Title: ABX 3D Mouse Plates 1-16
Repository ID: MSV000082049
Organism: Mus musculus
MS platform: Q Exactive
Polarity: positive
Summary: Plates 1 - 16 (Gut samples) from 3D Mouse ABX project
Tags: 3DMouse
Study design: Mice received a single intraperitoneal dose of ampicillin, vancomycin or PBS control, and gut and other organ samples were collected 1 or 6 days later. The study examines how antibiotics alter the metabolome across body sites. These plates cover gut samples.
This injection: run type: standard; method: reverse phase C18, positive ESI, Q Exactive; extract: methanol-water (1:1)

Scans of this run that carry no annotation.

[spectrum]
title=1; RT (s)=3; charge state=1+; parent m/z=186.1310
61.011, Intensität 0.335
62.990, Intensität 0.090
75.026, Intensität 0.189
77.006, Intensität 0.091
79.021, Intensität 0.661
81.000, Intensität 0.096
88.022, Intensität 0.081
93.037, Intensität 0.698
95.016, Intensität 0.346
96.995, Intensität 0.074
107.053, Intensität 0.156
145.104, Intensität 0.251
163.115, Intensität 1.000
164.117, Intensität 0.081

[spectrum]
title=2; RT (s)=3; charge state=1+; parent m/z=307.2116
99.945, Intensität 0.052
153.003, Intensität 0.077
155.019, Intensität 0.114
171.014, Intensität 1.000
171.842, Intensität 0.049
239.114, Intensität 0.419
307.212, Intensität 0.290

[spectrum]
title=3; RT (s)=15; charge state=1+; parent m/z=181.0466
58.021, Intensität 0.035
80.113, Intensität 0.039
84.021, Intensität 0.049
90.977, Intensität 0.044
92.962, Intensität 0.045
140.068, Intensität 0.077
174.985, Intensität 0.218
176.981, Intensität 1.000

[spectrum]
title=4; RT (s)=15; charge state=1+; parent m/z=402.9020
68.000, Intensität 0.043
90.977, Intensität 0.402
148.871, Intensität 0.046
204.043, Intensität 0.081
220.935, Intensität 0.096
232.039, Intensität 0.061
262.085, Intensität 0.313
263.087, Intensität 0.194
266.914, Intensität 0.050
290.079, Intensität 1.000
291.081, Intensität 0.203
291.857, Intensität 0.051
302.051, Intensität 0.052
335.237, Intensität 0.047

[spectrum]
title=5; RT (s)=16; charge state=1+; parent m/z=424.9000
63.991, Intensität 0.044
73.990, Intensität 0.050
90.977, Intensität 1.000
199.060, Intensität 0.065
220.934, Intensität 0.628
288.922, Intensität 0.233
353.691, Intensität 0.068
397.182, Intensität 0.064

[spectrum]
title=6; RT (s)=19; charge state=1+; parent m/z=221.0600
84.960, Intensität 0.010
90.977, Intensität 0.015
107.060, Intensität 0.013
108.068, Intensität 0.039
159.079, Intensität 0.010
169.063, Intensität 0.013
185.082, Intensität 0.156
186.090, Intensität 0.466
187.093, Intensität 0.013
192.102, Intensität 0.021
221.059, Intensität 1.000

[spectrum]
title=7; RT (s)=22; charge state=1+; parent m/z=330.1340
171.014, Intensität 0.421
172.076, Intensität 0.057
196.853, Intensität 0.063
200.071, Intensität 0.242
270.073, Intensität 0.062
298.107, Intensität 0.070
319.120, Intensität 0.065
330.133, Intensität 1.000

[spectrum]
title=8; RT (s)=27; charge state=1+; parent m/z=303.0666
146.069, Intensität 0.177
159.065, Intensität 0.186
303.070, Intensität 1.000

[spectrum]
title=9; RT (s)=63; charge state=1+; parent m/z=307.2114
103.128, Intensität 0.049
111.044, Intensität 0.046
129.910, Intensität 0.043
153.004, Intensität 0.100
155.019, Intensität 0.088
171.014, Intensität 1.000
239.113, Intensität 0.284
307.211, Intensität 0.104

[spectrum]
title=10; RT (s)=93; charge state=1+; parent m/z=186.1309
61.011, Intensität 0.270
62.990, Intensität 0.100
75.026, Intensität 0.216
77.006, Intensität 0.115
79.021, Intensität 0.554
81.001, Intensität 0.091
83.086, Intensität 0.035
88.022, Intensität 0.126
93.037, Intensität 0.608
95.016, Intensität 0.356
107.052, Intensität 0.167
145.105, Intensität 0.240
163.115, Intensität 1.000
163.940, Intensität 0.042

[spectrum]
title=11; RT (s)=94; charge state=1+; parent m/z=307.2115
82.063, Intensität 0.061
153.003, Intensität 0.071
155.020, Intensität 0.076
171.014, Intensität 1.000
218.827, Intensität 0.049
223.118, Intensität 0.062
239.112, Intensität 0.421
247.293, Intensität 0.051
248.832, Intensität 0.051
307.213, Intensität 0.246

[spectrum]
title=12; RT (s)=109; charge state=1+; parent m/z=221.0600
90.977, Intensität 0.196
94.009, Intensität 0.025
108.069, Intensität 0.032
162.092, Intensität 0.032
171.014, Intensität 0.042
175.149, Intensität 0.043
185.082, Intensität 0.151
186.090, Intensität 0.316
221.059, Intensität 1.000
